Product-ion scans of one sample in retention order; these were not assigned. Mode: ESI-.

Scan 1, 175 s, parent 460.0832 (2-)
top: m/z 89.041 371.066
high: m/z 281.016
mid: m/z 339.003 355.036 445.086
low: m/z 264.986 282.995

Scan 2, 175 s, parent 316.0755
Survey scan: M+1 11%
top: m/z 91.021
high: m/z 92.020 93.018
mid: m/z 74.989 92.024 93.000 94.997
low: m/z 93.999

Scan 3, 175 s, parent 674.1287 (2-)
top: m/z 61.987 493.998
high: m/z 492.000 492.998
low: m/z 225.525 226.940

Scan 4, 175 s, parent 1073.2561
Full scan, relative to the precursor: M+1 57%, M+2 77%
top: m/z 521.084
high: m/z 340.984 431.032
mid: m/z 89.041 295.243 299.835 326.697 368.214 415.000 563.418 573.618 853.394 938.284

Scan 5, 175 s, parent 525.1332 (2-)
top: m/z 59.012 89.041 342.980 344.978 375.062 435.031
high: m/z 61.987 91.038 158.000 167.534 301.026 343.983 373.068 418.998 460.423
mid: m/z 52.134 62.330 63.806 71.491 79.363 112.713 118.773

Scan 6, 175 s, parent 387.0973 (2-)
top: m/z 149.009 165.040
mid: m/z 74.989 91.021 93.000

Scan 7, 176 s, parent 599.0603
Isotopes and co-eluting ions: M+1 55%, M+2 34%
top: m/z 418.960
mid: m/z 490.995 536.402 546.275

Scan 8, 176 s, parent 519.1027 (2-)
top: m/z 89.041 357.014
mid: m/z 53.547 106.294 123.339 151.061 158.348 163.230 227.206 301.539 322.896

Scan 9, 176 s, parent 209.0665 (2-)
top: m/z 149.008
mid: m/z 167.020

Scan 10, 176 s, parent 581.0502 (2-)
top: m/z 340.983 491.000 521.084
high: m/z 89.041 415.002 431.033
mid: m/z 51.549 59.012 71.329 71.622 73.360 77.621 83.548 116.224 124.971 128.694 146.584 186.998 282.995 342.961 398.968
low: m/z 59.124

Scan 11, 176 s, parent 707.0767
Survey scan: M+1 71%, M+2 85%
top: m/z 490.999
mid: m/z 378.390 392.726 401.706 450.913 451.987 488.306

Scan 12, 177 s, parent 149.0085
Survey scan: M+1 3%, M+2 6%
top: m/z 149.008
mid: m/z 74.989 93.000
low: m/z 59.966

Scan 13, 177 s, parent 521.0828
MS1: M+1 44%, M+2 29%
top: m/z 89.041 340.983 521.084
high: m/z 282.995 371.066 415.002 431.033
mid: m/z 59.012 281.016 299.026 342.962 398.971 505.050
low: m/z 268.943 358.995 449.042

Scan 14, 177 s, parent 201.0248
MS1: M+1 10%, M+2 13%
top: m/z 59.012
mid: m/z 157.035 159.014 201.025

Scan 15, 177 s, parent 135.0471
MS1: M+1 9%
top: m/z 93.000
mid: m/z 74.989

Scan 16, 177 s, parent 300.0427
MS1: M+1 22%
top: m/z 283.993
high: m/z 149.010 151.006
mid: m/z 66.062 71.883 156.177 285.213

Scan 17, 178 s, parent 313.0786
top: m/z 91.021
mid: m/z 74.989 93.000

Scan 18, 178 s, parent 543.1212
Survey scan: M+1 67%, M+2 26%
top: m/z 114.070 224.983 263.727 337.346 371.065
high: m/z 103.080 288.984

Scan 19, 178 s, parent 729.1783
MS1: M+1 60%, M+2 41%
top: m/z 165.040
high: m/z 91.021 149.009 223.028
mid: m/z 62.033 82.039 164.960 389.998 393.954 684.133

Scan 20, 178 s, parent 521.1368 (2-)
top: m/z 340.983
high: m/z 89.041 415.001 431.032
mid: m/z 59.012 282.995 342.962 371.066 398.970 505.051
low: m/z 449.045

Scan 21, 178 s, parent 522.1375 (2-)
top: m/z 89.041 340.982 341.983 432.034
high: m/z 416.002
mid: m/z 59.012 90.041 282.995 283.996 343.963 372.066 398.969 399.970 415.002 431.031 450.045 506.053
low: m/z 269.944 342.962

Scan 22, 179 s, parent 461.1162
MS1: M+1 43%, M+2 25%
top: m/z 89.041 371.066
high: m/z 281.016 339.004
mid: m/z 282.996 355.036 445.084
low: m/z 264.986 357.015

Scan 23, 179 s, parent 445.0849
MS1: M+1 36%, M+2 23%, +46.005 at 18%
top: m/z 89.041
high: m/z 355.035 445.085
mid: m/z 282.996 339.003 357.015

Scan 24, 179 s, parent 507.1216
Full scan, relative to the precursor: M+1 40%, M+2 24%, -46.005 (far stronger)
top: m/z 89.041 371.067
mid: m/z 281.016 282.994 299.028 339.004 445.086 461.117
low: m/z 94.109 165.100 208.978 322.312

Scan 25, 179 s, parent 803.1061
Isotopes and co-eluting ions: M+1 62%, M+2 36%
top: m/z 89.041 165.040 223.028 713.064
high: m/z 78.047 283.767 377.258 407.444 415.009 476.429 562.749

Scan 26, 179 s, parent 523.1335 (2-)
top: m/z 89.041 342.981 433.031
high: m/z 340.983 341.982 400.966 417.000
mid: m/z 59.012 91.038 92.159 270.940 282.995 283.994 284.994 344.959 373.063 415.003 416.003 431.032 432.036 451.042 507.048

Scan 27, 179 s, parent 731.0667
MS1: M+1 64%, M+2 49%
top: m/z 91.021 165.040 550.967 641.014 659.031
high: m/z 89.042 102.069 113.904 120.872 149.009 166.039 465.243 565.739 613.742 691.546

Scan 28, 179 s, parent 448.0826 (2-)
top: m/z 89.041 448.085
high: m/z 358.030
mid: m/z 50.763 58.615 63.270 90.041 96.104 118.386 127.868 245.076 451.807 461.619

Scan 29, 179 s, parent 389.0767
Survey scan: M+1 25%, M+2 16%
top: m/z 282.995 299.027
high: m/z 59.012 149.009 165.040 208.976
mid: m/z 93.000 150.009 151.005 166.041 167.036 266.964 301.007
low: m/z 74.989 317.039 373.046

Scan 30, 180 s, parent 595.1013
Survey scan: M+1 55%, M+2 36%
top: m/z 89.041 415.002 505.053
mid: m/z 72.972 124.957 163.060 187.061 198.003 216.746 291.173 309.101 311.050 342.965 364.034 398.971 523.062

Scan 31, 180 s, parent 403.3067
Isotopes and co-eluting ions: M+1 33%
top: m/z 68.956 87.116 122.941 310.026 313.044
high: m/z 51.969

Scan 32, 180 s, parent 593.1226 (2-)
top: m/z 89.041
high: m/z 340.984 593.117
mid: m/z 62.165 69.351 72.865 80.564 85.036 87.586 127.102 131.090 183.157 183.963 188.458 207.666 242.863 251.067 269.284 277.414 414.999 431.031 470.932

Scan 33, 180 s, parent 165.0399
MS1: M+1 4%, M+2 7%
top: m/z 149.009
mid: m/z 74.989 93.000 165.040
low: m/z 91.021

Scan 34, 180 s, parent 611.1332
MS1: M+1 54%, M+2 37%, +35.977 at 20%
top: m/z 340.983 521.083
high: m/z 89.041 415.000 431.032
mid: m/z 282.995 342.964 398.971 449.043
low: m/z 226.095

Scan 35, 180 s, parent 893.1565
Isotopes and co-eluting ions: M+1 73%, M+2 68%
top: m/z 713.054
high: m/z 89.042 266.018
mid: m/z 623.007

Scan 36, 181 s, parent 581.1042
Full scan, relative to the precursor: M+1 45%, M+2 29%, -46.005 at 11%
top: m/z 340.982 521.083
high: m/z 89.041 414.998 431.032 490.999
mid: m/z 282.995 342.962 358.995 398.971 445.085 449.043
low: m/z 59.012 268.944

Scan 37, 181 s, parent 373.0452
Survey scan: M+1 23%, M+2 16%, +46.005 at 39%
top: m/z 91.021 282.995 357.014
high: m/z 89.041 225.007 358.993 373.045
mid: m/z 63.890 74.989 93.000 131.140 225.027 266.964 296.715

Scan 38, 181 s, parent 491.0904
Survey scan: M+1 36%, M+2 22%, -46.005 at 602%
top: m/z 268.943 342.961 449.044
high: m/z 358.994 377.002 401.041 491.091
mid: m/z 89.041 340.982 403.153 433.009

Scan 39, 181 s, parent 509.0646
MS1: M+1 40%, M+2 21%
top: m/z 342.963 449.044
high: m/z 89.041 268.943 358.995
mid: m/z 55.930 91.049 132.038 363.056 373.064 377.003 388.036

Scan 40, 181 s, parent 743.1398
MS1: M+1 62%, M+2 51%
top: m/z 89.041 491.000
high: m/z 653.089
mid: m/z 223.028 340.984 414.998 416.975 563.039 565.019 593.124
low: m/z 281.016 521.081 628.036

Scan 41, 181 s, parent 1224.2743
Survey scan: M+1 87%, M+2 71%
top: m/z 521.083 522.085
high: m/z 340.983 431.032
mid: m/z 89.041 341.983 345.016 415.001 432.037 449.043
low: m/z 178.031 201.961 204.108 282.994 311.752 539.100 728.862 843.874 1118.021

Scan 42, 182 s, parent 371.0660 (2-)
top: m/z 89.041
high: m/z 223.029
mid: m/z 149.009 151.218 223.047
low: m/z 62.679 80.262 86.800 155.025 166.476 166.983 169.794

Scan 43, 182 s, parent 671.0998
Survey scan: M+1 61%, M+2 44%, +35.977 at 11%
top: m/z 491.000

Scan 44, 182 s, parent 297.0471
top: m/z 149.009 297.047
high: m/z 264.985 281.016
low: m/z 74.989 93.000 223.028 282.995

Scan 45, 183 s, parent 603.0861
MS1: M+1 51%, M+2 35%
top: m/z 185.811 235.991 246.166 286.240 340.984 457.684 521.078
high: m/z 51.918 87.988 117.014

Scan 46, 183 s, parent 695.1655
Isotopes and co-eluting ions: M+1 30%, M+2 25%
top: m/z 83.024
mid: m/z 57.046 84.028 242.967 364.788 412.962 497.727

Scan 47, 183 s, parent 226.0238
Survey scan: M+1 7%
top: m/z 226.026
mid: m/z 74.989 93.000 150.009
low: m/z 58.084 72.034 75.989 99.957 149.008 151.006 165.040

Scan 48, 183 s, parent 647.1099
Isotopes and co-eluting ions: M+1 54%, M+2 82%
top: m/z 521.081
high: m/z 340.982 431.032
mid: m/z 89.041 166.842 285.696 382.155 415.001 509.707 623.048

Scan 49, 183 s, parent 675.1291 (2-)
top: m/z 61.987 494.998
high: m/z 492.998 493.999
mid: m/z 62.581 82.199 88.036 364.530 381.374 415.852 491.996

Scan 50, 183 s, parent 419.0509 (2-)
top: m/z 59.012 304.964 377.004
high: m/z 268.944 286.954 419.053
mid: m/z 59.572 66.245 70.973 76.213 98.433 114.134 128.960 164.399 176.025 358.992 388.409 432.693

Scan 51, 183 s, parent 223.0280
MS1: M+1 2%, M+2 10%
top: m/z 223.028
mid: m/z 74.989
low: m/z 93.000 149.009 206.996

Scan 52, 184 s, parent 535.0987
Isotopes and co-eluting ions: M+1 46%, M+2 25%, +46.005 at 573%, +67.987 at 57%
top: m/z 89.041
high: m/z 445.086 535.099
mid: m/z 92.863 301.708 355.037 398.268

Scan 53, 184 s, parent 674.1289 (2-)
top: m/z 61.987 493.998
high: m/z 492.000 492.998
mid: m/z 491.000
low: m/z 535.019

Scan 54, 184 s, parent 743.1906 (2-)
top: m/z 89.041 491.000
high: m/z 653.093
mid: m/z 165.039 223.028 340.983 415.002 563.041 565.022 593.125
low: m/z 472.995 502.742

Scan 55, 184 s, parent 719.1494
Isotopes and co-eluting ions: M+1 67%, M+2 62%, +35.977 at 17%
top: m/z 86.043 113.903 158.934 220.098 371.655 492.998 531.203

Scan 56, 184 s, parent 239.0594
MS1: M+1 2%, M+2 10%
top: m/z 223.028
mid: m/z 91.021

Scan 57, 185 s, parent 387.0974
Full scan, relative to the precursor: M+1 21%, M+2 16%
top: m/z 149.009 165.040
mid: m/z 74.989 93.000
low: m/z 91.021

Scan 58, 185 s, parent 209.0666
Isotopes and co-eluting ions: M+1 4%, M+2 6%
top: m/z 149.009

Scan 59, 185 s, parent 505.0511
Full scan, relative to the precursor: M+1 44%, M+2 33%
top: m/z 89.041 414.999
high: m/z 282.996 310.017 445.084 505.052
mid: m/z 62.986 73.994 79.088 86.006 116.155 151.808 229.272

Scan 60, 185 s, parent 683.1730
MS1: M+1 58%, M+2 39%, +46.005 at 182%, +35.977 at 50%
top: m/z 89.041 593.123
high: m/z 340.984
mid: m/z 51.959 59.986 83.949 85.962 431.031

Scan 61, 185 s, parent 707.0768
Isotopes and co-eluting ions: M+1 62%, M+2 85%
top: m/z 491.001
mid: m/z 144.845 451.193
low: m/z 57.972

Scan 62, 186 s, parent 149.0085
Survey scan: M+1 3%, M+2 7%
top: m/z 149.009
mid: m/z 74.989 93.000

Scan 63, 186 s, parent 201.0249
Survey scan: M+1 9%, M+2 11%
top: m/z 59.012
mid: m/z 201.025
low: m/z 157.035 159.014

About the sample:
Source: Homo sapiens
Acquired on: Thermo Scientific Q Exactive Orbitrap
Run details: treatment: intracerebroventricular transplantation of allogeneic neural stem cells; material: cerebrospinal fluid; clinical group: secondary progressive multiple sclerosis; method: lipidomics negative mode; time: 1 month after transplantation; time group: FU1
Data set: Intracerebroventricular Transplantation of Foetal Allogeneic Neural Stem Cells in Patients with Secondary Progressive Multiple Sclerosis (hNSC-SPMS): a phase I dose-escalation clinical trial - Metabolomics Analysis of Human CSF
